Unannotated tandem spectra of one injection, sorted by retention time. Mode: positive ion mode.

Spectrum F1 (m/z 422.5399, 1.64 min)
Ion m/z;Int.
98.9756;13
112.9904;13
119.0000;11
131.0018;100
135.0010;12
149.0134;95
167.0228;47
247.9302;11
287.9467;12
351.9592;13
373.9619;13
393.9726;12
413.9839;11

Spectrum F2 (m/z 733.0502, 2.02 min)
Ion m/z;Int.
115.0361;7
131.0013;32
149.0127;45
167.0217;32
377.0146;39
602.0228;10
603.0304;7
622.0318;100
623.0284;18
641.0244;7
644.0081;22

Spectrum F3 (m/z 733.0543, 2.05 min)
Ion m/z;Int.
115.0366;9
131.0026;35
149.0121;33
167.0210;16
377.0190;42
602.0212;14
622.0277;100
623.0257;15
641.0093;7
644.0090;21
677.9941;8

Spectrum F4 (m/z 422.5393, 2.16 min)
Ion m/z;Int.
56.9681;11
98.9778;12
112.9921;17
131.0009;83
149.0122;100
167.0225;72
185.0353;8
223.0502;10
307.9960;9
331.9528;8
373.9637;11
393.9720;20

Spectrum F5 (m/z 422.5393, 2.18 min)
Ion m/z;Int.
98.9761;9
112.9918;15
131.0023;81
149.0125;100
167.0237;52
202.9990;9
247.9310;10
331.9576;11
393.9675;14
413.9680;11
415.9692;10

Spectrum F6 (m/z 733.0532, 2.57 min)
Ion m/z;Int.
115.0367;6
131.0016;21
149.0127;26
167.0199;22
376.7418;6
377.0147;25
386.0285;5
397.0228;5
602.0259;9
621.9361;5
622.0280;100
623.0295;11
624.0292;4
641.0076;5
644.0076;25

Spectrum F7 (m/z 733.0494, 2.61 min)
Ion m/z;Int.
100.9911;6
115.0374;7
131.0015;38
149.0110;24
167.0227;23
377.0140;32
386.0201;12
602.0223;10
603.0270;6
622.0273;100
623.0334;15
644.0094;35

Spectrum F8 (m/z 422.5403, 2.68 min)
Ion m/z;Int.
98.9772;14
112.9921;10
131.0018;58
132.0040;7
134.9983;10
149.0127;100
167.0233;37
223.0466;9
259.0234;7
287.9582;7
331.9476;8
377.0138;8
393.9793;7
415.9745;10

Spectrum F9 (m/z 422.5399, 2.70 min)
Ion m/z;Int.
98.9745;15
112.9928;20
131.0012;92
149.0120;100
167.0217;79
168.0250;7
169.0168;8
223.0484;11
247.9260;7
308.9861;7
331.9573;9
332.9385;7
338.0046;7
415.9738;7

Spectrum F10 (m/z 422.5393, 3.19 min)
Ion m/z;Int.
98.9738;9
112.9906;15
131.0021;78
149.0123;100
167.0228;58
212.9188;7
223.0478;8
317.9917;7
331.9550;7
377.0212;8
386.0210;8
393.9733;8
415.9753;6

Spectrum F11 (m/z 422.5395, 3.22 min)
Ion m/z;Int.
82.9809;7
98.9774;13
112.9908;22
116.9846;9
119.0007;7
131.0019;84
137.0103;7
149.0123;100
167.0243;51
289.9424;11
307.9956;6
331.9570;14
373.9618;10
415.9603;7

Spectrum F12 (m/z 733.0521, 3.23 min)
Ion m/z;Int.
131.0019;44
149.0123;50
167.0227;30
377.0190;36
378.0147;10
386.0200;12
602.0266;14
622.0299;100
623.0345;18
644.0104;53

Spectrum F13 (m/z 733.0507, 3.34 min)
Ion m/z;Int.
131.0032;25
149.0121;53
167.0213;27
377.0193;26
386.0217;13
602.0170;11
622.0258;100
623.0453;12
644.0087;30

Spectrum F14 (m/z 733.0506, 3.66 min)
Ion m/z;Int.
131.0013;26
149.0123;29
167.0215;16
377.0174;59
386.0207;16
602.0167;11
622.0341;100
623.0355;18
644.0144;31
645.0185;10

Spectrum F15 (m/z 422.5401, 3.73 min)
Ion m/z;Int.
98.9759;13
131.0019;78
149.0120;100
167.0234;58
204.9819;7
223.0497;9
393.9661;11
415.9700;7

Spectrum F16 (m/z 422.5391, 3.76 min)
Ion m/z;Int.
98.9743;8
112.9912;23
119.0033;6
131.0027;57
149.0124;100
167.0242;48
223.0503;7
245.9355;6
289.9438;13
308.9906;6
331.9509;8
393.9631;6
413.9757;9
415.9744;8

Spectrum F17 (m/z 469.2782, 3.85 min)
Ion m/z;Int.
110.9766;9
131.0020;31
149.0094;13
153.0049;11
189.0072;16
191.0263;14
201.0091;11
451.2686;15
455.9892;11
469.2774;100

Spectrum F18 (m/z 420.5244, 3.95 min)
Ion m/z;Int.
98.9729;12
100.9909;10
131.0013;80
149.0126;100
167.0214;42
169.0176;11
223.0479;10
329.9579;8
393.9666;10
413.9702;9

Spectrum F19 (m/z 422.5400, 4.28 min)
Ion m/z;Int.
98.9749;17
116.9860;9
131.0017;85
149.0123;100
151.0085;8
167.0220;30
233.0289;9
263.0489;7
274.9295;8
289.9385;11
331.9576;7
393.9730;13
413.9781;9

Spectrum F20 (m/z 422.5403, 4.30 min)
Ion m/z;Int.
112.9916;7
116.9826;6
119.0023;6
131.0016;52
148.9872;6
149.0123;100
151.0089;5
167.0231;43
169.0184;5
308.9891;5
331.9554;6
351.9607;7
393.9692;7
413.9702;6
415.9698;5

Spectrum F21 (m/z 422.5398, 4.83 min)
Ion m/z;Int.
98.9755;16
116.9851;10
118.9997;9
131.0012;95
132.0078;8
134.9964;15
149.0119;100
167.0232;69
331.9553;17
397.0300;8

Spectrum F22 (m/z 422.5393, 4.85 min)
Ion m/z;Int.
98.9758;12
112.9902;14
116.9884;9
119.0031;11
131.0021;65
132.0054;11
149.0127;100
167.0230;47
221.0304;7
393.9678;8

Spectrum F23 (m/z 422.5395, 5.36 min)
Ion m/z;Int.
98.9753;10
116.9856;7
131.0026;78
134.9959;8
149.0119;100
167.0226;51
295.0883;7
313.0920;8
325.1650;8
351.0117;8
369.1598;9
377.0148;7
415.9711;10

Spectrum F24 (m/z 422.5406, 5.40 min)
Ion m/z;Int.
98.9750;13
119.0016;25
131.0017;100
134.9954;12
149.0128;95
167.0231;61
393.9662;17

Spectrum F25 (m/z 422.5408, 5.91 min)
Ion m/z;Int.
98.9771;17
112.9916;18
131.0018;100
149.0133;99
167.0215;49
185.0381;10
276.9886;9
393.9656;12

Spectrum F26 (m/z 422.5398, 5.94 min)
Ion m/z;Int.
98.9754;25
131.0018;93
134.9987;12
149.0119;100
167.0243;43
393.9684;12

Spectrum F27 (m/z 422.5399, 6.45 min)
Ion m/z;Int.
112.9911;25
116.9853;17
131.0019;84
149.0125;100
167.0214;39
189.0169;15
223.0487;18
307.9976;16
393.9693;14

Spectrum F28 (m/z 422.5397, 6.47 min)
Ion m/z;Int.
131.0016;100
135.0034;13
149.0115;97
167.0230;49
223.0505;19
265.0603;14
393.9689;16
415.9747;16

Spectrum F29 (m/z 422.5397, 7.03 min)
Ion m/z;Int.
131.0029;66
149.0133;100
167.0246;68
351.9555;17
393.9734;23

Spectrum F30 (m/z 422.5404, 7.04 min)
Ion m/z;Int.
131.0022;66
135.0036;26
149.0123;100
167.0215;59
223.0487;20
241.0007;20

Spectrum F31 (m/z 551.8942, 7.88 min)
Ion m/z;Int.
117.0889;75
175.1331;100

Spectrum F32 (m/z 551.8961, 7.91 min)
Ion m/z;Int.
117.0916;100
135.0054;30
175.1333;55
255.1544;27

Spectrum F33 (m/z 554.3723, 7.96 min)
Ion m/z;Int.
117.0924;6
135.0017;11
554.3738;100

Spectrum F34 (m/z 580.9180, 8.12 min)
Ion m/z;Int.
117.0919;100
133.0849;19
175.1329;52
203.0543;20
233.1736;24
429.2857;19

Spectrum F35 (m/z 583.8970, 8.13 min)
Ion m/z;Int.
117.0908;11
135.0024;3
175.1322;4
179.0298;3
203.0548;4
389.2432;4
558.0206;4
581.3812;3
583.8973;100

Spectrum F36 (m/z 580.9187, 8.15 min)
Ion m/z;Int.
117.0917;100
175.1357;78
233.1762;55
313.1981;28
389.2439;49

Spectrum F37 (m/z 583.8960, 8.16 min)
Ion m/z;Int.
117.0917;5
175.1361;5
389.2514;2
583.8965;100

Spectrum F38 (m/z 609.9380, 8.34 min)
Ion m/z;Int.
117.0912;100
135.0013;19
175.1329;29
233.1775;34
546.3657;18

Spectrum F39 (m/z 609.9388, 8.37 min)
Ion m/z;Int.
117.0920;100
175.1324;53
233.1744;33
234.1774;10
389.2539;10

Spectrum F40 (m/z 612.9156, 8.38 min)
Ion m/z;Int.
117.0918;6
175.1300;4
233.1708;2
389.2472;2
505.3309;2
612.9161;100

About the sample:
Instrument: maXis
Run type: blank
